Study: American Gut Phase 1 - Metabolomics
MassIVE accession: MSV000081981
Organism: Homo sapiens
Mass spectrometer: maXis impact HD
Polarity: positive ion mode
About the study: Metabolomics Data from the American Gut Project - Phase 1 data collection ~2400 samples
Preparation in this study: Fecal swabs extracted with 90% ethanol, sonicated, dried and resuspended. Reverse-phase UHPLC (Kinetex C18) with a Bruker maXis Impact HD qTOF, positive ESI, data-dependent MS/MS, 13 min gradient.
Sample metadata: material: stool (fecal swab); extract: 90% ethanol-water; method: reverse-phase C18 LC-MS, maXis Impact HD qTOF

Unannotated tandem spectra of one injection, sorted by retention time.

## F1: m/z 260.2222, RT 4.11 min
strong (>30%): 260.2236
medium (5-30%): 214.2127 237.0551 118.9175
weak (<5%): 116.0695 156.9746 203.1070 204.1329 234.9525 203.0275 120.0722 242.8429

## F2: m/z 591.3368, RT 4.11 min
strong (>30%): 591.3339
medium (5-30%): 133.0865 177.1126 166.0920 168.1069 102.0690 199.1297
weak (<5%): 210.1144 254.1420 144.0831 188.1050 589.1626 309.1887 136.0740 334.1887 419.2401 511.4655 89.0580 293.1891 147.0683 155.0981 234.1448 129.0509 164.1046 221.1394 222.1432 525.2874 574.9846

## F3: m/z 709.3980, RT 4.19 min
strong (>30%): 709.3968
medium (5-30%): 707.3251 706.4534
weak (<5%): 229.1482 190.9985 570.2023 221.1376 274.1772 309.0437 219.1789 338.9197 555.1290 247.2475 360.8184 530.1624 705.4473 130.0789 622.9755 547.3920 698.5772 157.1005 225.1594 227.0568 270.9044 323.1095 349.2032 513.7792 236.1345

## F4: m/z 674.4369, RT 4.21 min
strong (>30%): 199.1333 89.0582 674.4282 133.0872
medium (5-30%): 102.0694 323.8483 671.3360 229.1451 221.1332 336.8751 639.3838 671.2864 251.7610 271.1158 188.1051 243.1493 321.6537 109.0995 669.1545 215.1349 339.7288 369.2228 124.0814 187.0138 219.0421 254.1467 634.7121 253.0867

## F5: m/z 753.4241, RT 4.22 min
strong (>30%): 753.4216
medium (5-30%): 669.4250 418.2319 229.1399 550.0883
weak (<5%): 451.9516 178.1129 298.2199 591.7053 121.1046 173.1352 206.7690 211.1306 722.4376 278.2354 569.3027 595.2974 631.2514 117.0890 313.2337 454.1865 715.8359 181.1069 191.0598 212.1493 247.9939 271.0009 274.1775

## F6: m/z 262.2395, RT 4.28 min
strong (>30%): 262.2399 214.2162
medium (5-30%): 215.2219 249.1128
weak (<5%): 244.2579 250.1312 240.9152 166.0822 255.1609 260.2253 118.9173 218.2146 154.1207 122.0833 243.8949 231.0302 201.2035 186.1917 246.0565

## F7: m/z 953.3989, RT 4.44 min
strong (>30%): 953.4005
medium (5-30%): 743.3297 416.7857 915.4205 948.0493 909.4092 167.0810 230.1683 919.5500 403.0948 668.2177 841.2892 186.0968 285.1805 101.1365 453.1701 744.4221 156.0789 893.8706 949.4307 263.1693 116.0704 298.1846 542.2517 570.2918 835.2833 138.0470 925.4634

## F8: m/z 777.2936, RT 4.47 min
strong (>30%): 777.2958
medium (5-30%): 143.1087 133.0870 415.1867 395.7940 290.1811 481.2599 114.9174 265.1664 404.2707 541.2366 130.0178 159.1190 385.0257 408.2238 701.2704 719.2277 194.0404 429.1139 559.3439 360.0674 419.2170 569.0422 135.1212 144.0784 297.1777 383.1694 775.2353

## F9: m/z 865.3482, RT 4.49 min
strong (>30%): 865.3445
medium (5-30%): 863.6941 726.3387 673.1694 791.6359 321.1099 863.3797 516.0945 526.5197 285.1586 329.6860 237.0681 448.2069
weak (<5%): 281.1023 429.1701 849.3243 786.4146 193.0478 345.8156 693.2018 648.0016 386.1089 494.9578 791.2037 133.0896 323.0839 699.3748 807.2968

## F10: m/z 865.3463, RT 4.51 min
strong (>30%): 865.3471
medium (5-30%): 734.4322 201.1297 165.1262 357.0881 341.0658 819.5108 823.9810 133.0862 475.1396 821.6725 535.1597 306.8166 612.1185 148.0582 261.1595 609.1201 549.2796 759.4832 804.3411 83.0539 321.2466 503.2019 213.0732 360.2051 423.2139 817.6667 863.3744

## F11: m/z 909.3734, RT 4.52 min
strong (>30%): 909.3716
medium (5-30%): 193.0586 133.0953 906.4529 559.7667 220.1441 295.1636 854.3393 81.0370 131.0878 225.1636 612.6564 407.0926 430.1164 183.1271 455.1339 102.0680 301.1454 369.0722 403.9811 798.3943
weak (<5%): 177.0879 363.2127 485.1744 488.0181 842.9033 400.0843 433.1642

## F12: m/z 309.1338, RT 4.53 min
strong (>30%): 309.1330
medium (5-30%): 249.1094 165.1158 290.7129 286.8274 109.0628 247.1170 218.8693 141.0876 183.0047 301.9681 179.0441 187.1079 291.9355 95.0495 123.0688 221.0785 121.0320 237.8813 307.1767

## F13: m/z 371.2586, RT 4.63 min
strong (>30%): 371.2609
medium (5-30%): 171.1149 369.2207 243.1713 353.2519 355.2686 369.1904 349.0138 335.2381 211.1570 247.1734 147.1202 243.1379 175.1160 173.1251
weak (<5%): 149.1294 356.2629 354.2541 319.2502 119.0846 105.0714 265.2283 133.0982 295.2149 369.3432 252.1969 182.1101 163.1471

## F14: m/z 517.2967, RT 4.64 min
strong (>30%): 517.2980
medium (5-30%): 222.8017 276.1583 133.0864 460.7821 131.0788 145.1003 279.1908 243.1558 385.7857 463.2785 247.1696 333.0728 119.0803 225.1794 481.3036 329.1574 457.0389 457.1330 209.0150 263.2001 128.8924 275.0920 465.2922 515.2252 81.0680 499.2939 133.9690

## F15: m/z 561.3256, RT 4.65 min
strong (>30%): 561.3224
medium (5-30%): 171.1413 233.1772 242.1460 235.7969 222.1349 170.0920 117.0938 546.3599 556.8234 533.2278 143.0813 372.1903 263.2380 371.2195 527.3268 559.2951 147.1182 279.1932 323.1729 119.0873 556.2646 149.1320 175.0986 385.2897 175.1306 254.0339 291.1329

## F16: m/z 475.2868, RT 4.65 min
strong (>30%): 371.2360 427.2961 431.2785 336.1752 131.0813 431.1682 289.1075 307.1262 473.2805 395.1717 136.0663 198.1220 241.0667 376.1091 87.0415 147.0816 262.2063 391.1573 396.2453 407.9698 313.2146 281.1643 394.1309 409.2283 429.2777 252.1492 454.1414 126.9734

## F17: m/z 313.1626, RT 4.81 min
strong (>30%): 313.1629
medium (5-30%): 245.1299 151.1102 134.1001 128.0706 95.0466 253.1811 141.0951 211.1295 131.0862 161.1346 249.1652 243.1735
weak (<5%): 197.0824 311.2040

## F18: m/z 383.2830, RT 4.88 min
strong (>30%): 171.1383
medium (5-30%): 365.2515 172.1410

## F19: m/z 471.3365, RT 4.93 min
strong (>30%): 171.1382
medium (5-30%): 453.3071 172.1418
weak (<5%): 454.3098

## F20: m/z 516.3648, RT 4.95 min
strong (>30%): 171.1385
medium (5-30%): 514.3593 497.3324 172.1417
weak (<5%): 133.0866 498.3370 89.0598

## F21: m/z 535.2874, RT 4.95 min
strong (>30%): 535.2905 533.2952
weak (<5%): 439.2637 171.1396 489.2712 290.1538 507.6021 315.1541 357.2723 531.2908 155.1022 479.3146

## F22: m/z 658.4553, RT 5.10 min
strong (>30%): 391.2838 355.2692 309.2585 373.2742 343.1335
medium (5-30%): 655.2895 145.1045 392.2907 656.3087 356.2614 389.2677 310.2557 357.1466 295.2531 338.2527 177.0895 374.2690 165.1262 415.2123 655.4140 337.2531 202.1677 655.4520 199.1287 357.2692 372.2577 375.2740 285.2035

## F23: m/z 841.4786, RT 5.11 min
strong (>30%): 841.4767
medium (5-30%): 391.2844 225.0075 454.2490 837.5265 215.1291 839.4898 604.5839 746.5139 781.3228 309.2467 763.3517 385.0510 507.2777 838.4921 457.1899 665.4492 269.0919 417.3483 824.4474 578.3491 209.1339 237.1252 519.2952 170.0938 377.7551 839.5314 103.0415

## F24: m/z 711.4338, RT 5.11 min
strong (>30%): 413.2651 411.2482 709.3891
medium (5-30%): 414.2687 413.2252 708.4203 613.4356 412.2520 284.0688
weak (<5%): 321.1698 323.1627 631.4736 142.8339 580.8653 179.1476 385.2225 424.1950 628.5774 221.1073 691.3539 135.1173 485.2878 287.2017 374.2825

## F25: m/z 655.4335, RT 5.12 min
strong (>30%): 371.2585 389.2693 325.2533
medium (5-30%): 372.2610 353.2489 390.2716 655.4346 326.2546 98.9839 307.2395 145.1014 373.2715 335.2364
weak (<5%): 211.1492 147.1200

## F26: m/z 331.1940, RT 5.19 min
strong (>30%): 149.1345
medium (5-30%): 121.1021 288.1052 329.2141 177.1276 313.1779 167.1465 79.0557 123.0386 95.0790 107.0777 222.1417 151.1423 93.0672 150.1347 94.0768 119.0850 261.2197 273.1742 289.1505 290.2316 190.0294
weak (<5%): 329.1525

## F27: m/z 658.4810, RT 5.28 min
strong (>30%): 117.0920 175.1338 233.1739
medium (5-30%): 291.2159 118.0928 658.4797 407.3069 197.1536 116.0828 292.2174 646.9730 157.1221 225.1629 133.0859 176.1382 578.3935 476.9365 655.3615 177.1094 331.8621 425.3026 535.2479 417.2343 330.1509 599.4328 655.3188 89.0623 233.1472

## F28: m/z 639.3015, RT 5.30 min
strong (>30%): 639.3067
medium (5-30%): 579.2820 580.2774 581.2720 521.2387 313.1843 327.1984 519.2574 185.1545 89.0610 199.1234 121.1016 157.1005 307.2461 636.4057 313.2796 483.2485 183.0566 119.0805 439.3183 325.2545 121.0621 295.1775 381.2888 387.2131 199.1448 204.0931 299.1661

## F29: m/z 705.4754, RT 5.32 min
strong (>30%): 357.2791
medium (5-30%): 358.2840 215.1850 89.0604 357.1461 175.1506 703.4171
weak (<5%): 149.1335 185.1585 243.2131 201.1641

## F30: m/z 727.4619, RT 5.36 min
strong (>30%): 415.2817
medium (5-30%): 416.2842 433.2896 323.2600 725.3445 358.2809 724.3240 434.2978 665.3126

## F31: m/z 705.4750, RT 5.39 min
strong (>30%): 357.2793 358.2814
medium (5-30%): 373.2735 355.2631 375.2933 337.2538 374.2763 339.2669 356.2683
weak (<5%): 261.1844 195.1381 215.1792

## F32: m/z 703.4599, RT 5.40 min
strong (>30%): 357.2782 355.2635 373.2741
medium (5-30%): 337.2524 358.2838 356.2669 374.2754 338.2559 225.1631 375.2906 339.2729 171.1172 319.2411 171.1361 211.1470 195.1405 187.1508 175.1490
weak (<5%): 229.1570 135.1156 145.1001 203.1816 149.1361 159.1214 215.1813 227.1437 247.1670 201.1639

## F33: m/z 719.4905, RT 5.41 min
strong (>30%): 355.2638 357.2802 373.2750 337.2526
medium (5-30%): 356.2697 358.2846 374.2768 375.2837 319.2452 247.1691 339.2714 338.2530 175.1532 213.1643 413.2651 221.1551
weak (<5%): 359.2900 261.1866 285.2286 161.1346 195.1356 227.1802 215.1811

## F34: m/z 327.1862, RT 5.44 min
strong (>30%): 327.1814
medium (5-30%): 171.0119 149.1303 250.2311 199.0447 311.2331 325.1968 92.0586 219.1363
weak (<5%): 95.0161 131.0827 168.1050 81.0620 207.1730 231.0724 152.9980 226.1809 285.1559 89.0601 275.2412 293.2216 227.1802

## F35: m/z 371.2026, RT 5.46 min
strong (>30%): 371.2026
medium (5-30%): 199.0439 81.0687 346.2138 248.9306 83.0855 171.0141 369.3274 286.1468 337.2533 352.2875 133.0990 345.2063 91.0538 147.1203 328.2141 369.3018 311.2203 319.1687 359.2103
weak (<5%): 237.8185 254.8721 295.1943 165.9425 369.2238 213.1441

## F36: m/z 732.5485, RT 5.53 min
strong (>30%): 732.5508 311.2033 207.7920
medium (5-30%): 89.0632 727.9421 644.4255 715.5154 729.4338 233.1754 729.3233 693.0455 357.2152 730.6657 373.2400 685.2988 259.2110 723.7859 167.0816 301.2154 569.3254 645.3637 718.5583 483.0821 183.1777 257.1553 355.2324 393.2047 691.4022

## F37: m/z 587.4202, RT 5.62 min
strong (>30%): 199.1699
medium (5-30%): 569.3902 200.1735 587.4193 570.3896
weak (<5%): 89.0595 133.0856

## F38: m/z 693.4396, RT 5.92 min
strong (>30%): 693.4390
medium (5-30%): 690.4449 637.3194 689.4459 89.0611 691.4609 133.0881 644.9005 507.2756 315.2338 575.3218
weak (<5%): 255.2153 645.4187 577.2980 635.3293 157.1000 233.1897 652.4072 515.2933 615.3492 199.1480 135.8441 618.0654 513.0008 691.4005 600.4730 456.2686 633.3221

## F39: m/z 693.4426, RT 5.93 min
strong (>30%): 693.4393
medium (5-30%): 691.4577 690.4470 637.3159 635.3398 689.4410 517.2757 644.9149 144.0792 455.2849 397.2343 456.2735 575.3209 644.4161 515.2972 433.2898 89.0603 255.2108 171.1147 410.9555 612.3384 213.1620
weak (<5%): 313.2525 219.1367 505.2851 645.3838 691.4014 613.3530

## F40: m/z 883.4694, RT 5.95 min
strong (>30%): 883.4666
medium (5-30%): 782.5286 783.5347 763.5225 803.5697 881.4233 89.0588 781.5295
weak (<5%): 804.5741 764.5199 784.5415 133.0843 881.4973 124.0805 458.2766 168.0969 463.2967 718.8495 879.5233 296.2326 805.5489 881.7219 213.1578 243.1199 339.2536 574.2742 804.4677 876.9764

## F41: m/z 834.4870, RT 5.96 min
strong (>30%): 737.5007 738.5057
medium (5-30%): 739.5132 279.2069 719.4904 133.0998
weak (<5%): 733.5560 89.0585

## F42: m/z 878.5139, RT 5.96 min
strong (>30%): 781.5278 782.5305
medium (5-30%): 783.5332
weak (<5%): 117.0903 763.5257

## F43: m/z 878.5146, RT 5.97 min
strong (>30%): 781.5303 782.5319
medium (5-30%): 783.5229 803.5751
weak (<5%): 763.5178 777.5776

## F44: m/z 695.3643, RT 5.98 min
strong (>30%): 695.3680 693.4673
medium (5-30%): 637.3224 644.4043 693.3486 133.0877 635.3560 575.3209 577.2952 644.9047 692.4909 515.2943 159.1195 121.1020 519.2673 89.0564 455.2783 315.2652 255.2078 397.2384 636.3409 213.1704 523.2605 210.1175 274.2257 157.1006 209.1209 231.1723

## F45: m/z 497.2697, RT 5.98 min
strong (>30%): 497.2641 446.2849
medium (5-30%): 446.7819 89.0609 227.1998 437.2558 377.2318 494.7549 165.0908 495.2670 221.1453 435.2286 185.9271 415.3307 135.1188 133.0897 249.1294 447.2874 131.9347 171.1331 495.3267 146.0942 183.0819 414.3137 494.7832 495.2330 119.0896 447.7835

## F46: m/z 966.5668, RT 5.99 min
strong (>30%): 869.5818 870.5848
medium (5-30%): 871.5804
weak (<5%): 885.5416

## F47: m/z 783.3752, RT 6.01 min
strong (>30%): 783.3868 781.4080
medium (5-30%): 723.3629 603.3110 661.3560 483.2723 780.5226 781.3414 421.2624 171.1307 229.1425 721.3557 187.1119 133.0916 604.3573 608.3373 779.4290 724.3539 225.1623 664.3434 543.3613 628.1489 481.2874 732.4534 168.9152 203.1818 722.3929 779.3632

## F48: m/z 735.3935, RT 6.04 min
strong (>30%): 735.3914 733.4697
medium (5-30%): 89.0599 656.5063 633.4566 655.4927 635.4702 177.1052 657.5165 254.1407 688.9283 688.4355 133.0850 363.2147 557.3122 720.6529 435.3630 634.4677 553.3132 176.1158 625.2975 677.3519 694.6951 127.1497 291.2354 727.9267 171.0951 634.4159

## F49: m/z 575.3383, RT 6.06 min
strong (>30%): 575.3420
medium (5-30%): 177.1123 573.3635 89.0584 133.0856
weak (<5%): 205.1529 385.2470 564.4012 201.1270 173.1372 286.9304 131.0706 572.3494 502.7024 534.3525 171.1184 209.1204 227.1207 278.7046 542.2941 183.1022 289.2464 557.2739 247.2389 285.8447 102.0681 166.0902 221.1382

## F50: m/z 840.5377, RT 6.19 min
strong (>30%): 840.5385
medium (5-30%): 837.5029 838.0052
weak (<5%): 838.5047 227.1999 639.3583 133.0858 836.5790 839.0121

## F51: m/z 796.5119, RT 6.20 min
strong (>30%): 796.5118
medium (5-30%): 793.9789 793.4771
weak (<5%): 595.3317 794.4771 227.2005 89.0597 133.0862 228.2058 792.5554
